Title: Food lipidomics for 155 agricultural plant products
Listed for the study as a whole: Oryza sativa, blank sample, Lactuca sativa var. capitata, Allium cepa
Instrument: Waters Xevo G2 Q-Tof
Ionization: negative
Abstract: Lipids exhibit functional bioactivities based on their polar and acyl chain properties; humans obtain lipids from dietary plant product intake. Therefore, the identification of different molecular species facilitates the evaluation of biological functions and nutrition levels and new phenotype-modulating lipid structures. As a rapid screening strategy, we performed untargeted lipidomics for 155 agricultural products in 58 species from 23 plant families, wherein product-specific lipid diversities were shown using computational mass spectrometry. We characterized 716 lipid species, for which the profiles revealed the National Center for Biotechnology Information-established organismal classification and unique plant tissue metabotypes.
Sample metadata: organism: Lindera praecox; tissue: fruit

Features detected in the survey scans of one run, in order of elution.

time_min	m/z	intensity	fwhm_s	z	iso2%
7.03	757.472	1.7e2	2	-	-
7.03	324.713	1.7e2	4	-	-
7.03	144.056	3.6e2	2	-	-
7.04	780.467	3.4e2	1	-	-
7.04	694.449	5.0e2	8	-	-
7.04	691.426	4.7e2	1	-	-
7.05	585.511	4.2e2	2	-	-
7.05	180.838	7.3e2	4	-	-
7.05	1446.964	2.8e2	4	-	-
7.05	769.442	2.5e2	2	-	-
7.05	1155.900	2.2e2	3	-	-
7.06	755.569	3.0e2	8	-	-
7.06	757.454	3.6e2	2	-	-
7.06	795.394	4.2e2	2	-	-
7.06	674.494	2.2e2	4	-	-
7.07	1450.995	3.6e2	5	-	-
7.07	698.480	3.7e2	2	-	-
7.07	1367.941	3.6e2	4	-	-
7.07	732.442	2.6e2	2	-	-
7.07	322.714	2.4e2	5	-	-
7.08	197.804	6.1e2	1	-	-
7.08	753.426	3.5e2	2	-	-
7.08	153.029	2.5e2	2	-	-
7.08	753.556	2.2e2	3	-	-
7.08	115.004	2.0e2	2	-	-
7.09	783.595	3.0e2	1	-	-
7.09	144.922	2.2e2	2	-	-
7.09	700.506	1.7e2	4	-	-
7.09	320.718	1.8e2	2	-	-
7.09	144.884	3.3e2	2	-	-
7.09	1183.936	2.9e2	1	-	-
7.09	1181.936	2.3e2	2	-	-
7.10	793.606	3.6e2	1	-	-
7.10	1037.793	3.3e2	5	-	-
7.10	755.548	2.8e2	2	-	-
7.10	1028.756	2.7e2	3	-	-
7.10	107.025	1.8e2	4	-	-
7.11	691.431	3.6e2	1	-	-
7.11	694.461	5.3e2	4	-	-
7.11	1038.800	3.4e2	2	-	-
7.11	759.461	1.8e2	3	-	-
7.11	322.720	4.5e2	1	-	-
7.11	142.884	3.3e2	2	-	-
7.12	159.978	2.5e2	3	-	-
7.12	763.467	2.1e2	2	-	-
7.12	144.873	1.7e2	2	-	-
7.12	134.896	1.6e2	3	-	-
7.12	698.482	3.3e2	1	-	-
7.12	197.809	3.2e2	2	-	-
7.13	299.202	3.9e2	2	-	-
7.13	195.804	2.3e2	3	-	-
7.13	670.453	6.1e2	1	-	-
7.14	1155.900	1.6e2	2	-	-
7.14	1423.975	5.2e2	6	-	-
7.14	756.437	4.3e2	5	-	-
7.14	122.038	2.0e2	1	-	-
7.14	1446.977	1.9e2	3	-	-
7.14	674.485	1.8e2	2	-	-
7.15	142.880	3.5e2	3	-	-
7.15	1063.818	2.5e2	2	-	-
7.15	127.053	2.0e2	2	-	-
7.15	755.563	2.0e2	3	-	-
7.16	791.414	3.5e2	2	-	-
7.16	813.396	2.4e2	1	-	-
7.16	148.051	1.8e2	1	-	-
7.16	116.926	1.7e2	4	-	-
7.17	769.444	2.2e2	3	-	-
7.17	1398.943	1.9e2	1	-	-
7.17	324.713	1.6e2	4	-	-
7.17	120.056	1.6e2	1	-	-
7.17	1446.946	3.4e2	4	-	-
7.17	735.475	3.2e2	2	-	-
7.17	780.465	2.8e2	3	-	-
7.17	1064.824	2.0e2	2	-	-
7.18	597.523	7.3e2	2	1	-
7.18	793.411	5.0e2	2	-	-
7.18	195.814	2.8e2	2	-	-
7.18	870.626	2.5e2	3	-	-
7.18	485.285	1.7e2	2	-	-
7.18	753.428	1.6e2	3	-	-
7.19	758.455	5.3e2	3	-	-
7.19	1448.973	6.5e2	4	-	-
7.19	793.452	2.1e2	2	-	-
7.19	146.966	1.5e2	4	-	-
7.19	288.757	1.5e2	2	-	-
7.19	1424.971	4.5e2	9	-	-
7.19	293.184	3.6e2	2	-	-
7.19	735.458	2.5e2	3	-	-
7.20	761.447	3.1e2	2	-	-
7.20	219.849	2.1e2	2	-	-
7.20	187.938	2.0e2	3	-	-
7.20	182.837	1.8e2	3	-	-
7.21	142.883	3.0e2	2	-	-
7.21	1397.970	2.0e2	3	-	-
7.21	134.035	2.4e2	2	-	-
7.21	795.415	2.2e2	2	-	-
7.22	1447.944	4.7e2	3	-	-
7.22	755.413	2.9e2	2	-	-
7.22	732.454	1.8e2	1	-	-
7.22	1067.835	1.7e2	3	-	-
7.22	133.015	1.7e2	2	-	-
7.22	755.441	1.7e2	2	-	-
7.22	771.391	4.5e2	3	-	-
7.22	320.714	3.5e2	2	-	-
7.23	197.805	3.4e2	2	-	-
7.23	322.721	2.5e2	3	-	-
7.23	1447.971	3.3e2	6	-	-
7.23	597.523	3.0e2	1	-	-
7.24	142.879	2.9e2	3	-	-
7.24	300.208	1.6e2	3	-	-
7.24	735.464	3.2e2	5	-	-
7.24	106.040	3.2e2	3	-	-
7.25	322.714	4.4e2	4	-	-
7.25	781.441	1.6e2	3	-	-
7.25	142.885	3.4e2	3	-	-
7.25	1397.938	2.1e2	2	-	-
7.25	732.433	1.7e2	3	-	-
7.26	197.807	5.5e2	2	-	-
7.26	1445.935	2.6e2	2	-	-
7.26	753.428	1.6e2	3	-	-
7.27	180.841	6.7e2	3	-	-
7.27	107.023	1.7e2	2	-	-
7.27	1183.949	2.2e2	2	-	-
7.27	793.437	1.8e2	2	-	-
7.28	1446.960	2.6e2	2	-	-
7.28	691.436	2.3e2	3	-	-
7.28	795.392	2.3e2	2	-	-
7.28	320.718	2.8e2	6	-	-
7.28	231.929	2.1e2	3	-	-
7.28	125.040	1.7e2	2	-	-
7.28	770.443	1.8e2	2	-	-
7.29	831.669	5.2e2	3	-	-
7.29	698.484	5.0e2	2	-	-
7.29	756.555	1.5e2	2	-	-
7.29	144.882	4.1e2	4	-	-
7.29	1448.956	3.5e2	1	-	-
7.29	700.501	3.0e2	3	-	-
7.30	729.427	3.2e2	3	-	-
7.30	1088.862	2.9e2	4	-	-
7.30	101.933	6.8e2	2	-	-
7.30	1450.980	5.5e2	5	1	-
7.31	322.718	3.4e2	4	-	-
7.31	121.037	2.6e2	2	-	-
7.31	134.038	2.5e2	2	-	-
7.31	780.459	2.2e2	2	-	-
7.31	755.561	3.1e2	7	-	-
7.32	1424.984	2.5e2	3	-	-
7.32	1445.979	1.6e2	3	-	-
7.33	734.463	6.2e2	4	-	-
7.33	793.423	1.8e2	2	-	-
7.33	299.200	4.6e2	4	-	-
7.33	795.395	3.6e2	2	-	-
7.33	1367.934	2.9e2	2	-	-
7.33	782.450	2.6e2	1	-	-
7.33	121.044	2.3e2	1	-	-
7.33	759.474	2.0e2	2	-	-
7.33	784.596	1.7e2	3	-	-
7.34	123.056	2.9e2	1	-	-
7.34	732.433	2.6e2	1	-	-
7.34	159.982	1.8e2	2	-	-
7.34	125.037	1.6e2	2	-	-
7.35	299.209	4.6e2	1	-	-
7.35	698.488	4.5e2	2	-	-
7.35	755.431	2.0e2	4	-	-
7.35	182.837	1.8e2	3	-	-
7.36	1450.994	3.2e2	2	-	-
7.36	735.474	2.3e2	3	-	-
7.36	173.048	2.0e2	1	-	-
7.36	101.934	2.6e2	4	-	-
7.37	734.461	3.4e2	6	-	-
7.37	121.039	1.8e2	4	-	-
7.37	694.457	6.7e2	3	-	-
7.37	322.722	2.3e2	3	-	-
7.37	761.461	2.0e2	2	-	-
7.37	791.422	2.0e2	3	-	-
7.38	698.478	4.4e2	3	-	-
7.38	1451.993	2.5e2	2	-	-
7.38	137.030	1.7e2	3	-	-
7.38	670.462	3.5e2	10	-	-
7.38	739.452	2.5e2	4	-	-
7.38	1399.971	1.7e2	2	-	-
7.39	721.573	4.4e2	2	1	-
7.39	142.881	3.7e2	8	-	-
7.39	698.494	4.5e2	4	-	-
7.39	195.813	3.2e2	6	-	-
7.39	758.447	3.0e2	7	-	-
7.39	320.718	2.4e2	6	-	-
7.40	771.395	3.5e2	3	-	-
7.43	755.560	5.7e2	3	1	-
7.43	197.805	3.6e2	6	-	-
7.45	732.439	1.8e2	6	-	-
7.46	199.806	2.9e2	6	-	-
7.46	700.495	2.1e2	3	-	-
7.47	739.465	1.8e2	4	-	-
7.47	1343.938	2.6e2	3	-	-
7.47	1449.974	2.2e2	6	-	-
7.47	123.051	2.2e2	3	-	-
7.48	772.398	2.8e2	4	-	-
7.48	812.392	2.6e2	4	-	-
7.49	756.443	3.1e2	2	-	-
